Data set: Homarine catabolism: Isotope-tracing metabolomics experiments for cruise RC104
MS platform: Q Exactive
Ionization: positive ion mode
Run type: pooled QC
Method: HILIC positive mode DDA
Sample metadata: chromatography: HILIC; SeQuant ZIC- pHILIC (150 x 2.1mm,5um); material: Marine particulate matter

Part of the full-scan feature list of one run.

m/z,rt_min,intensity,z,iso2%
146.042,5.97,2.0e4,-,-
168.026,5.97,1.3e4,-,-
156.049,5.97,1.1e4,-,-
475.297,5.97,1.1e4,-,-
380.191,5.99,3.1e4,-,-
324.217,5.99,1.7e4,-,-
312.230,5.99,1.4e4,-,-
68.050,5.99,9.7e3,-,-
366.373,5.99,8.3e3,-,-
184.003,6.01,1.4e4,-,-
259.169,6.01,1.2e4,-,-
262.144,6.01,1.2e4,-,-
138.475,6.03,5.5e4,-,-
138.141,6.03,1.8e4,-,-
208.918,6.03,1.8e4,-,-
146.532,6.06,6.0e4,-,-
141.059,6.06,5.7e4,-,-
148.993,6.06,4.7e4,-,-
138.076,6.06,2.0e4,-,-
275.175,6.06,1.5e4,-,-
177.055,6.06,1.4e4,-,-
104.107,6.06,1.3e4,-,-
220.170,6.06,1.2e4,-,-
306.181,6.06,1.1e4,-,-
96.045,6.08,5.3e4,-,-
212.143,6.08,4.7e4,-,-
240.142,6.08,3.9e4,-,-
193.134,6.08,1.8e4,-,-
404.032,6.08,1.8e4,-,-
189.098,6.08,1.7e4,-,-
172.170,6.08,1.7e4,-,-
385.147,6.08,1.4e4,-,-
136.022,6.08,1.4e4,-,-
330.264,6.08,1.1e4,-,-
95.044,6.08,1.1e4,-,-
81.045,6.10,7.0e4,-,-
190.102,6.10,6.4e4,-,-
147.076,6.10,4.2e4,-,-
355.368,6.10,2.1e4,-,-
179.162,6.10,2.0e4,-,-
100.075,6.10,1.8e4,-,-
332.186,6.10,1.6e4,-,-
124.071,6.10,1.5e4,-,-
215.089,6.10,1.3e4,-,-
189.105,6.10,1.2e4,-,-
192.175,6.10,1.2e4,-,-
176.018,6.10,1.1e4,-,-
141.065,6.10,1.0e4,-,-
392.288,6.10,9.7e3,-,-
138.475,6.13,6.8e4,-,-
100.079,6.13,5.7e4,-,-
319.055,6.13,3.1e4,-,-
202.122,6.13,2.0e4,-,-
384.403,6.13,2.0e4,-,-
138.206,6.13,1.9e4,-,-
124.041,6.13,1.7e4,-,-
288.290,6.13,1.6e4,-,-
106.066,6.13,9.6e3,-,-
203.125,6.15,6.7e4,-,-
384.358,6.15,3.2e4,-,-
102.059,6.15,2.9e4,-,-
285.200,6.15,2.8e4,-,-
138.073,6.15,1.7e4,-,-
138.034,6.15,1.4e4,-,-
60.065,6.16,6.7e4,-,-
126.066,6.16,2.6e4,-,-
67.042,6.16,2.5e4,-,-
91.042,6.16,2.2e4,-,-
99.076,6.16,2.1e4,-,-
78.034,6.16,2.0e4,-,-
211.108,6.16,1.8e4,-,-
223.097,6.16,1.7e4,-,-
110.060,6.16,1.7e4,-,-
536.166,6.16,1.6e4,-,-
215.089,6.16,1.5e4,-,-
107.061,6.16,1.3e4,-,-
400.244,6.16,1.2e4,-,-
145.620,6.18,5.8e4,-,-
141.074,6.18,4.9e4,-,-
100.086,6.18,4.9e4,-,-
147.082,6.18,3.2e4,-,-
60.058,6.18,3.0e4,-,-
315.301,6.18,2.0e4,-,-
219.080,6.18,2.0e4,-,-
142.068,6.20,4.2e4,-,-
196.004,6.20,4.1e4,-,-
93.058,6.20,2.8e4,-,-
168.057,6.20,2.2e4,-,-
79.042,6.20,1.6e4,-,-
137.969,6.22,4.6e4,-,-
203.132,6.22,4.2e4,-,-
145.982,6.22,3.4e4,-,-
160.037,6.22,3.1e4,-,-
84.048,6.22,2.7e4,-,-
142.080,6.22,1.6e4,-,-
244.264,6.22,1.6e4,-,-
313.143,6.22,1.2e4,-,-
259.169,6.22,1.0e4,-,-
99.082,6.22,9.7e3,-,-
420.332,6.22,9.2e3,-,-
84.058,6.25,4.0e4,-,-
197.112,6.25,2.7e4,-,-
371.327,6.25,2.2e4,-,-
267.059,6.25,1.3e4,-,-
94.053,6.25,1.2e4,-,-
247.165,6.25,9.8e3,-,-
146.117,6.27,5.9e4,-,-
138.086,6.27,2.4e4,-,-
134.118,6.27,2.2e4,-,-
146.109,6.27,2.2e4,-,-
126.078,6.27,1.6e4,-,-
144.138,6.27,1.6e4,-,-
313.176,6.27,1.5e4,-,-
216.096,6.27,1.5e4,-,-
195.123,6.27,1.4e4,-,-
199.181,6.27,1.3e4,-,-
355.368,6.29,2.1e4,-,-
65.027,6.29,1.8e4,-,-
62.044,6.29,1.4e4,-,-
117.066,6.29,1.3e4,-,-
195.088,6.32,3.7e4,-,-
275.175,6.32,1.5e4,-,-
262.144,6.32,1.1e4,-,-
158.118,6.34,5.0e4,-,-
273.254,6.34,1.8e4,-,-
131.163,6.34,1.8e4,-,-
127.087,6.34,1.3e4,-,-
400.887,6.34,6.8e3,-,-
84.058,6.36,3.6e4,-,-
138.475,6.36,3.2e4,-,-
243.207,6.36,2.0e4,-,-
392.288,6.36,1.5e4,-,-
192.175,6.36,1.4e4,-,-
269.161,6.36,1.4e4,-,-
135.102,6.36,1.4e4,-,-
428.275,6.36,1.3e4,-,-
95.044,6.36,1.2e4,-,-
274.122,6.36,1.2e4,-,-
220.170,6.36,1.1e4,-,-
141.138,6.36,8.6e3,-,-
125.091,6.36,6.8e3,-,-
225.196,6.36,6.8e3,-,-
189.073,6.38,2.0e4,-,-
398.374,6.38,1.7e4,-,-
240.145,6.38,1.5e4,-,-
212.149,6.38,1.2e4,-,-
168.123,6.38,1.1e4,-,-
101.079,6.38,9.5e3,-,-
158.154,6.38,9.3e3,-,-
165.139,6.38,9.3e3,-,-
172.170,6.38,9.1e3,-,-
93.035,6.38,9.1e3,-,-
610.184,6.38,7.2e3,-,-
102.067,6.40,4.0e4,-,-
253.093,6.40,1.6e4,-,-
62.037,6.40,1.4e4,-,-
165.062,6.40,1.4e4,-,-
224.165,6.40,1.3e4,-,-
293.896,6.40,1.2e4,-,-
178.061,6.40,1.2e4,-,-
180.102,6.40,9.8e3,-,-
427.108,6.40,8.1e3,-,-
195.123,6.42,2.3e4,-,-
151.096,6.42,1.8e4,-,-
146.043,6.42,1.7e4,-,-
162.907,6.42,1.7e4,-,-
146.533,6.42,1.7e4,-,-
288.290,6.42,1.5e4,-,-
247.885,6.42,1.3e4,-,-
312.230,6.42,1.1e4,-,-
202.122,6.42,1.1e4,-,-
216.096,6.42,9.4e3,-,-
180.109,6.42,8.3e3,-,-
168.158,6.42,6.8e3,-,-
261.121,6.45,2.7e4,-,-
60.045,6.45,2.0e4,-,-
316.188,6.45,1.1e4,-,-
128.081,6.45,6.6e3,-,-
203.956,6.45,6.4e3,-,-
174.113,6.47,1.8e4,-,-
140.082,6.47,7.9e3,-,-
344.299,6.47,7.6e3,-,-
181.163,6.47,6.4e3,-,-
218.139,6.50,1.8e4,-,-
220.118,6.50,1.0e4,-,-
275.075,6.50,1.0e4,-,-
199.108,6.50,9.6e3,-,-
340.349,6.50,7.1e3,-,-
170.154,6.50,7.0e3,-,-
117.103,6.52,8.8e3,-,-
232.937,6.52,8.2e3,-,-
89.060,6.52,8.0e3,-,-
154.134,6.52,7.6e3,-,-
197.129,6.54,1.1e4,-,-
165.070,6.54,1.0e4,-,-
211.169,6.54,7.9e3,-,-
203.092,6.54,7.3e3,-,-
95.086,6.57,1.1e4,-,-
316.285,6.57,8.3e3,-,-
219.134,6.57,6.7e3,-,-
84.058,6.59,2.8e4,-,-
226.180,6.59,2.0e4,-,-
128.107,6.61,1.0e4,-,-
367.332,6.61,8.7e3,-,-
113.071,6.64,6.7e3,-,-
168.093,6.66,7.8e3,-,-
103.051,6.66,7.8e3,-,-
158.045,6.66,7.5e3,-,-
143.027,6.66,7.2e3,-,-
245.150,6.69,1.2e4,-,-
708.511,6.69,7.6e3,-,-
131.049,6.69,6.7e3,-,-
181.170,6.69,6.7e3,-,-
122.088,6.69,6.6e3,-,-
210.050,6.71,1.6e4,-,-
144.081,6.71,1.1e4,-,-
330.264,6.71,8.4e3,-,-
278.203,6.71,7.7e3,-,-
105.070,6.71,7.7e3,-,-
155.118,6.71,7.5e3,-,-
242.158,6.71,6.7e3,-,-
174.185,6.71,6.7e3,-,-
131.082,6.73,7.2e3,-,-
103.055,6.76,3.9e4,-,-
167.083,6.76,1.7e4,-,-
127.125,6.78,1.0e4,-,-
222.112,6.78,6.7e3,-,-
225.937,6.81,2.0e4,-,-
173.130,6.81,8.6e3,-,-
105.070,6.81,7.4e3,-,-
237.087,6.81,7.3e3,-,-
156.085,6.83,1.3e4,-,-
121.078,6.83,1.2e4,-,-
247.165,6.83,8.9e3,-,-
213.094,6.83,8.0e3,-,-
107.050,6.83,7.5e3,-,-
142.051,6.83,7.1e3,-,-
188.128,6.83,6.7e3,-,-
128.131,6.85,3.8e4,-,-
164.035,6.85,9.9e3,-,-
258.929,6.85,8.9e3,-,-
216.095,6.85,8.6e3,-,-
240.884,6.85,7.0e3,-,-
140.959,6.88,4.6e4,-,-
142.086,6.88,1.6e4,-,-
213.102,6.88,6.6e3,-,-
318.112,6.88,6.5e3,-,-
165.076,6.90,1.9e4,-,-
198.099,6.90,1.4e4,-,-
162.112,6.90,1.0e4,-,-
149.060,6.90,7.9e3,-,-
180.952,6.90,7.4e3,-,-
230.059,6.93,1.2e4,-,-
227.139,6.93,7.3e3,-,-
150.107,6.93,7.2e3,-,-
213.094,6.93,7.0e3,-,-
162.076,6.95,2.6e4,-,-
141.047,6.95,9.9e3,-,-
175.002,6.97,2.7e4,-,-
330.060,6.97,1.7e4,-,-
131.118,6.97,1.2e4,-,-
119.035,6.97,1.1e4,-,-
140.043,6.97,1.0e4,-,-
160.025,6.97,9.4e3,-,-
154.072,6.97,6.5e3,-,-
140.050,7.00,3.8e4,-,-
183.101,7.00,1.8e4,-,-
110.035,7.00,1.3e4,-,-
240.109,7.00,1.2e4,-,-
181.010,7.00,6.8e3,-,-
210.134,7.02,1.5e4,-,-
213.094,7.02,1.1e4,-,-
141.053,7.02,7.7e3,-,-
167.083,7.02,7.5e3,-,-
87.045,7.02,7.4e3,-,-
101.108,7.05,4.3e4,-,-
157.083,7.05,3.8e4,-,-
160.031,7.05,1.4e4,-,-
139.040,7.05,1.0e4,-,-
132.066,7.05,7.9e3,-,-
222.149,7.05,7.8e3,-,-
150.078,7.07,2.8e4,-,-
172.097,7.07,1.5e4,-,-
139.073,7.10,5.8e4,-,-
87.056,7.10,1.0e4,-,-
98.072,7.12,4.8e4,-,-
250.080,7.12,1.5e4,-,-
205.118,7.12,1.0e4,-,-
228.098,7.17,6.9e4,1,-
169.070,7.17,8.8e3,-,-
126.103,7.17,7.2e3,-,-
147.088,7.19,1.3e4,-,-
196.064,7.19,1.1e4,-,-
163.075,7.19,7.2e3,-,-
168.150,7.22,7.1e4,1,-
124.041,7.22,3.9e4,-,-
109.076,7.22,3.0e4,-,-
99.092,7.22,8.3e3,-,-
361.160,7.24,2.6e4,-,-
218.102,7.24,1.0e4,-,-
128.144,7.26,6.9e3,-,-
197.981,7.29,1.6e4,-,-
195.122,7.29,8.5e3,-,-
199.108,7.29,8.0e3,-,-
133.098,7.31,8.3e3,-,-
110.060,7.31,7.5e3,-,-
287.149,7.34,2.4e4,-,-
270.121,7.34,1.1e4,-,-
206.046,7.34,1.1e4,-,-
215.089,7.34,9.6e3,-,-
236.165,7.34,8.4e3,-,-
268.893,7.34,7.2e3,-,-
197.092,7.34,6.7e3,-,-
283.129,7.36,4.6e4,1,-
142.052,7.36,1.6e4,-,-
104.107,7.36,1.5e4,-,-
338.160,7.36,1.1e4,-,-
194.081,7.36,6.5e3,-,-
124.041,7.38,4.2e4,-,-
340.155,7.38,2.0e4,-,-
208.097,7.38,1.2e4,-,-
226.107,7.38,1.2e4,-,-
129.102,7.38,1.0e4,-,-
311.141,7.38,8.8e3,-,-
195.123,7.38,7.6e3,-,-
242.158,7.38,7.0e3,-,-
151.144,7.41,2.0e4,-,-
148.097,7.41,1.9e4,-,-
229.122,7.41,1.9e4,-,-
85.051,7.41,1.7e4,-,-
157.029,7.41,9.4e3,-,-
245.016,7.41,7.7e3,-,-
241.082,7.41,6.5e3,-,-
162.113,7.43,5.5e4,-,-
251.103,7.43,1.6e4,-,-
227.103,7.43,1.4e4,-,-
77.073,7.43,1.3e4,-,-
215.089,7.43,1.2e4,-,-
213.095,7.43,8.7e3,-,-
181.163,7.43,6.5e3,-,-
201.052,7.46,3.5e4,-,-
286.142,7.46,2.8e4,-,-
120.102,7.46,2.7e4,-,-
111.039,7.46,1.4e4,-,-
257.150,7.46,1.3e4,-,-
223.034,7.46,1.3e4,-,-
116.058,7.46,1.1e4,-,-
222.113,7.46,7.9e3,-,-
248.941,7.48,9.3e3,-,-
124.004,7.48,9.0e3,-,-
115.061,7.48,9.0e3,-,-
158.095,7.48,7.1e3,-,-
114.067,7.48,6.7e3,-,-
113.048,7.50,2.4e4,-,-
88.113,7.50,2.2e4,-,-
134.033,7.50,1.4e4,-,-
225.029,7.50,1.2e4,-,-
234.918,7.50,7.8e3,-,-
253.118,7.50,7.6e3,-,-
217.159,7.50,7.1e3,-,-
119.083,7.53,6.4e4,-,-
168.066,7.53,1.1e4,-,-
244.112,7.53,9.4e3,-,-
161.100,7.53,6.8e3,-,-
150.113,7.55,1.1e4,-,-
227.175,7.55,1.1e4,-,-
156.138,7.55,7.6e3,-,-
212.033,7.57,9.6e3,-,-
83.066,7.60,1.7e4,-,-
133.099,7.60,1.5e4,-,-
143.011,7.60,1.2e4,-,-
201.207,7.60,1.0e4,-,-
106.972,7.60,9.7e3,-,-
176.066,7.60,8.6e3,-,-
258.279,7.60,7.6e3,-,-
108.058,7.60,6.5e3,-,-
162.113,7.62,6.3e4,-,-
141.139,7.62,1.4e4,-,-
181.031,7.62,1.3e4,-,-
187.144,7.62,1.3e4,-,-
113.048,7.62,1.2e4,-,-
236.124,7.62,1.1e4,-,-
193.155,7.62,1.1e4,-,-
237.196,7.62,9.0e3,-,-
247.907,7.62,8.8e3,-,-
196.080,7.62,8.0e3,-,-
101.079,7.62,7.9e3,-,-
142.054,7.62,7.1e3,-,-
133.099,7.64,1.9e4,-,-
213.094,7.64,1.4e4,-,-
235.090,7.64,1.2e4,-,-
234.056,7.64,1.1e4,-,-
87.100,7.64,1.1e4,-,-
176.086,7.64,1.0e4,-,-
115.964,7.64,7.6e3,-,-
198.017,7.64,6.9e3,-,-
176.143,7.67,9.9e3,-,-
175.116,7.67,8.6e3,-,-
167.047,7.67,8.4e3,-,-
304.248,7.67,8.3e3,-,-
